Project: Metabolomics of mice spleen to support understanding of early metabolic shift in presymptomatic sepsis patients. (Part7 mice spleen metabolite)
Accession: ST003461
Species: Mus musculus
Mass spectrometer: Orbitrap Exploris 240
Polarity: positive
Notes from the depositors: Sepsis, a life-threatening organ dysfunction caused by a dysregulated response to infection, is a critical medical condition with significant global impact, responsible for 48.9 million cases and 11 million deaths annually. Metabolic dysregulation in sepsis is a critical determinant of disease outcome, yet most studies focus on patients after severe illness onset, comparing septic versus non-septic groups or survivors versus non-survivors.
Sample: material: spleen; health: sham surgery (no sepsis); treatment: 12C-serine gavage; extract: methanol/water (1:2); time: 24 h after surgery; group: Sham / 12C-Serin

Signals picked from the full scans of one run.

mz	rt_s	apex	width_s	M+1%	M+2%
196.968	68	6.1e5	3	-	-
163.978	68	5.1e5	3	-	-
157.074	68	3.3e5	3	-	-
127.021	68	3.1e5	2	-	-
95.060	68	2.3e5	3	-	-
197.952	68	2.3e5	3	-	-
304.956	68	1.8e5	3	-	-
233.969	68	1.7e5	3	-	-
313.310	68	1.7e5	287	-	-
83.060	68	1.6e5	3	-	-
86.096	69	1.7e6	3	5	-
262.140	69	1.6e6	3	8	-
222.029	69	1.4e6	3	-	-
113.000	69	9.5e5	3	-	-
193.082	69	6.6e5	3	-	-
206.055	69	6.4e5	3	-	-
125.000	69	5.7e5	3	-	-
283.998	69	4.4e5	3	-	-
393.062	69	2.1e5	2	-	-
98.985	69	1.8e5	7	-	-
216.063	69	1.6e6	3	-	-
220.093	69	1.1e6	3	-	-
262.176	69	4.5e5	3	-	-
198.053	69	4.2e5	3	-	-
272.090	69	2.0e5	3	-	-
201.124	69	1.6e5	5	-	-
203.066	70	3.0e5	3	-	-
119.959	70	1.8e5	11	-	-
262.151	71	1.3e6	2	-	-
250.122	71	1.2e6	3	-	-
163.071	71	8.9e5	3	-	-
246.637	71	2.9e5	3	-	-
258.144	71	2.4e5	7	-	-
148.097	71	1.6e5	3	-	-
257.125	71	1.4e6	3	-	-
209.103	71	2.9e5	3	-	-
74.060	72	1.6e6	3	-	-
120.102	72	1.4e6	3	-	-
221.077	72	6.1e5	5	-	-
157.108	72	3.7e5	3	-	-
